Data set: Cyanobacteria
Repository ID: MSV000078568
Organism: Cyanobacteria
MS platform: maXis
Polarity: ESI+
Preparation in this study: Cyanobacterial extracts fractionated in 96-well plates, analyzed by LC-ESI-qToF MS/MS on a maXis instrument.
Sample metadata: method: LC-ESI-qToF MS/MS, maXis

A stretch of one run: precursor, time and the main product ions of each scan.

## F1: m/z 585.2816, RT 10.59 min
HIGH (over 20%): 585.284
MID (5 to 20%): 106.954	140.072	146.119	177.115	226.950	262.865	266.108	302.253	310.134	349.270	467.395	470.822	582.896

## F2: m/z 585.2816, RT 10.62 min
HIGH (over 20%): 585.285
MID (5 to 20%): 135.079	158.960	172.120	174.938	226.948	242.854	370.882	446.333	545.589	554.884	555.803	582.407	583.371

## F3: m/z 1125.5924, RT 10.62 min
HIGH (over 20%): 563.301	564.304
MID (5 to 20%): 226.949	362.927	430.912	498.915	562.293	565.306	566.311
LOW (up to 5%): 482.899	1009.783	1042.881

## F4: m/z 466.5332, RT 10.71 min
HIGH (over 20%): 466.534
MID (5 to 20%): 137.131	242.281	348.824	362.941	372.836	425.163
LOW (up to 5%): 464.516

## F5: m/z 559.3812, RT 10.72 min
HIGH (over 20%): 161.118	226.950	251.216	352.817	419.282	435.256	447.214	464.229	535.266	540.400	556.396	557.274	557.441	559.381

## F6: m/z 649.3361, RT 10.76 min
HIGH (over 20%): 533.255	575.309	607.297	608.296	649.339
MID (5 to 20%): 193.070	226.951	442.867	446.886	535.264	536.280	609.291	646.513	647.416

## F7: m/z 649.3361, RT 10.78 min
HIGH (over 20%): 226.953	649.337
MID (5 to 20%): 158.964	362.924	378.899	447.900	533.252	536.274	575.300	576.313	607.294	608.293	647.427
LOW (up to 5%): 609.300

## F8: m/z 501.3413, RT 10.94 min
HIGH (over 20%): 226.952
MID (5 to 20%): 158.964	184.887	253.875	294.944	320.864	320.919	362.925	363.945	391.199	456.864	498.808	499.361	501.344

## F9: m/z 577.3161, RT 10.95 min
HIGH (over 20%): 535.269	577.316
MID (5 to 20%): 507.274	536.273
LOW (up to 5%): 226.952	435.255	447.218	448.222	506.230	517.269	537.269	549.327	550.308	575.414

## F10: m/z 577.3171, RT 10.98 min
HIGH (over 20%): 535.271	577.320
MID (5 to 20%): 507.273	536.274
LOW (up to 5%): 226.951	435.253	447.216	461.239	462.242	506.231	508.281	537.277	549.326

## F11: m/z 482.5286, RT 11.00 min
HIGH (over 20%): 441.296	480.551	482.532
MID (5 to 20%): 107.967	158.960	176.038	226.946	228.278	254.290	432.280	443.346	464.537	479.398	480.187

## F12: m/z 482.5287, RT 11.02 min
HIGH (over 20%): 480.549	482.529
MID (5 to 20%): 227.091	254.282	258.280	314.170	316.223	349.273	371.174	424.850	440.148	441.302	474.793	480.367

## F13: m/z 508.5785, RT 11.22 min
HIGH (over 20%): 226.954	508.584
MID (5 to 20%): 145.106	157.082	471.111	471.809	505.322	506.410	506.555
LOW (up to 5%): 271.261	302.856	353.367	363.264	465.522

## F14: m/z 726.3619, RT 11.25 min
HIGH (over 20%): 545.250	546.258	573.248	605.274	606.278
MID (5 to 20%): 158.961	226.955	320.865	459.217	486.195	574.245	607.283	685.432	686.432

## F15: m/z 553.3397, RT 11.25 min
HIGH (over 20%): 497.278	498.283
MID (5 to 20%): 441.214	499.279	551.626	553.343
LOW (up to 5%): 550.633

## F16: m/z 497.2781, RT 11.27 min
HIGH (over 20%): 226.951	494.566	495.568
MID (5 to 20%): 158.963	227.960	453.785	497.273
LOW (up to 5%): 362.924	495.399

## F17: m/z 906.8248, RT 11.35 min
HIGH (over 20%): 226.952	294.943	362.927
MID (5 to 20%): 158.965	370.972	380.905	430.921	494.579	634.885	702.869	770.858	771.861	773.854	777.179

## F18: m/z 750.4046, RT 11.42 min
HIGH (over 20%): 709.376	710.380	711.372
MID (5 to 20%): 226.946	388.835	430.914	538.210	602.277	653.305	693.346	712.378	713.378	748.329	750.404

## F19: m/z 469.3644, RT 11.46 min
HIGH (over 20%): 469.366
MID (5 to 20%): 116.052	466.318	466.495	466.534	467.531
LOW (up to 5%): 172.115	226.950	265.959	295.245	403.318	466.823	467.306	467.795

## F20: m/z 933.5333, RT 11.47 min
HIGH (over 20%): 226.953	459.234	520.251	548.274	933.536
MID (5 to 20%): 436.262	460.218	492.242	505.227	566.878	593.276	606.282	607.281	636.298

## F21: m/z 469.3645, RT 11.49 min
HIGH (over 20%): 469.367
MID (5 to 20%): 172.114	466.537	467.365	467.537
LOW (up to 5%): 128.141	197.983	242.157	242.287	350.205	422.337	454.504	467.329	467.817

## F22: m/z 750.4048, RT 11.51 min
HIGH (over 20%): 709.382	710.387	711.382	712.384

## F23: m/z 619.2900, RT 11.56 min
HIGH (over 20%): 98.099	133.069	226.953	254.279	264.129	362.926	382.294	469.383	474.242	519.346	617.322	617.423	617.470	619.294

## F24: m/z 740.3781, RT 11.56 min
HIGH (over 20%): 362.929	559.269	560.275	587.271	619.290	620.291	621.302
MID (5 to 20%): 381.364	458.298	473.233	486.206	561.280	588.266	737.505

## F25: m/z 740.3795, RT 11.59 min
HIGH (over 20%): 226.950	545.251	559.269	619.289	620.295
MID (5 to 20%): 235.135	362.927	430.919	531.262	546.258	560.281	587.266	708.458	738.505

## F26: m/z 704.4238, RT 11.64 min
HIGH (over 20%): 158.965	226.952	289.097	345.161	361.135	362.927	401.221	430.912	566.890	704.426
MID (5 to 20%): 189.161	417.194	498.897	702.848

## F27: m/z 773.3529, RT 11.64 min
HIGH (over 20%): 147.116	158.962	226.951	360.951	417.013	430.912	473.072	498.899	566.890	634.874	773.351
MID (5 to 20%): 227.953	289.102	362.927

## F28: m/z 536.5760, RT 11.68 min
HIGH (over 20%): 536.577
MID (5 to 20%): 146.129	158.963	196.202	254.278	268.304	284.295	305.211	369.384	489.380	492.553	520.550	533.306	533.522

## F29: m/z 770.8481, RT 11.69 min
HIGH (over 20%): 158.964	226.952	362.926	417.011	473.073	498.902	566.891
MID (5 to 20%): 227.947	263.139	294.937	401.223	430.913	634.880	770.853

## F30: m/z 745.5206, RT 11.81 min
HIGH (over 20%): 709.376
MID (5 to 20%): 200.951	226.952	362.925	693.351	719.833	745.521
LOW (up to 5%): 207.139	252.959	269.099	435.237	620.292	708.085	710.382

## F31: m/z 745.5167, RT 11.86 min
HIGH (over 20%): 297.209	709.380	745.522
MID (5 to 20%): 167.140	174.016	226.813	226.954	298.207	348.151	388.852	420.876	447.899	693.354	710.002

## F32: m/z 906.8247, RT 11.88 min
HIGH (over 20%): 226.951	362.930	430.914	634.877
MID (5 to 20%): 158.967	159.036	239.038	268.154	294.940	566.886	702.863	770.859	771.852	771.891

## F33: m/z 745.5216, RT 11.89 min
HIGH (over 20%): 226.961	709.378
MID (5 to 20%): 129.994	167.143	362.931	431.936	500.210	523.584	634.874	675.472	702.881	710.391	743.420	743.507

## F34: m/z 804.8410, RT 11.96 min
HIGH (over 20%): 158.966	226.952	498.905
MID (5 to 20%): 227.960	271.158	420.823	430.917	431.982	512.910	566.891	634.881	734.829	801.504	801.710

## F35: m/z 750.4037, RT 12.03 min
HIGH (over 20%): 709.382	710.385	711.378	712.381
MID (5 to 20%): 158.965	226.953	430.919	559.269	685.444	686.457	693.351	695.382	713.380	750.395

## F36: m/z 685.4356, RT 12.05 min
HIGH (over 20%): 685.435
LOW (up to 5%): 226.952

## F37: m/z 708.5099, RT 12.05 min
HIGH (over 20%): 495.263	496.268	551.332	663.446	664.448	708.514
MID (5 to 20%): 158.960	226.948	439.203	439.883	497.273	552.338	619.293	705.458

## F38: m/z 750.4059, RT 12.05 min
HIGH (over 20%): 685.432	709.374	710.380	711.376
MID (5 to 20%): 226.952	421.827	573.280	633.297	654.301	686.434	693.356	712.377	713.387	747.839

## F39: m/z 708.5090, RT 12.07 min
HIGH (over 20%): 495.262	551.323	663.451	664.450	708.506
MID (5 to 20%): 226.952	439.203	440.207	496.263	497.276	552.323	607.382	608.393	665.459

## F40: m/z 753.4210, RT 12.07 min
HIGH (over 20%): 633.303	685.429	686.433	709.374	710.382	711.378	712.376	753.419
MID (5 to 20%): 181.119	573.276	634.302	687.442	693.340	751.499

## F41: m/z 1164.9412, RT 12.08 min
HIGH (over 20%): 226.950	685.432	686.433
MID (5 to 20%): 158.965	362.922	430.914	498.903	502.498	504.279	685.227	687.425	838.835	1081.409	1164.931

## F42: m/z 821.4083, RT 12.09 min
HIGH (over 20%): 685.432	686.429
MID (5 to 20%): 156.094	157.085	161.107	164.150	226.953	244.051	362.923	421.163	430.906	498.912	510.776	579.345

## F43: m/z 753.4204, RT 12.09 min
HIGH (over 20%): 685.433	686.437	709.381	711.377
MID (5 to 20%): 94.068	226.954	633.307	687.441	710.383	712.381	713.387	726.463	753.422
LOW (up to 5%): 379.912

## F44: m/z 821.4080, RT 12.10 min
HIGH (over 20%): 685.435	686.437
MID (5 to 20%): 154.129	158.147	158.960	161.108	226.923	226.949	479.297	488.350	498.892	642.820	686.371	687.438

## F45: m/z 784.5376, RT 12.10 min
HIGH (over 20%): 122.096	124.087	226.951	685.434	686.438
MID (5 to 20%): 123.095	362.924	430.922	495.274	583.872	663.445	664.464	687.438	781.768

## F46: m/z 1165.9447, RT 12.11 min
HIGH (over 20%): 685.432	686.442
MID (5 to 20%): 226.954	362.930	398.245	422.892	430.919	498.902	504.536	687.447	929.902	1102.823	1165.940
LOW (up to 5%): 500.926

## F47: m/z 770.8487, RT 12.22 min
HIGH (over 20%): 90.979	158.965	226.952	362.930	430.917	498.900	566.890	634.873
MID (5 to 20%): 108.082	149.145	216.933	294.937	567.901	702.867

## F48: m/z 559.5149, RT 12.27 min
HIGH (over 20%): 559.520
MID (5 to 20%): 158.966	226.956	241.047	289.112	354.892	354.922	428.990	493.230	516.511	518.430	543.492	557.102	557.219

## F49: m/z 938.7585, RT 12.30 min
HIGH (over 20%): 226.953	362.923	430.912	566.883	634.880
MID (5 to 20%): 158.965	263.129	277.177	490.228	702.862	770.859	934.565	935.565	935.838

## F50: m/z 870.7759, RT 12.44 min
HIGH (over 20%): 226.953	362.921	430.919	566.883
MID (5 to 20%): 431.919	498.900	598.851	619.467	634.876	702.856	814.795	828.751	839.425	867.578
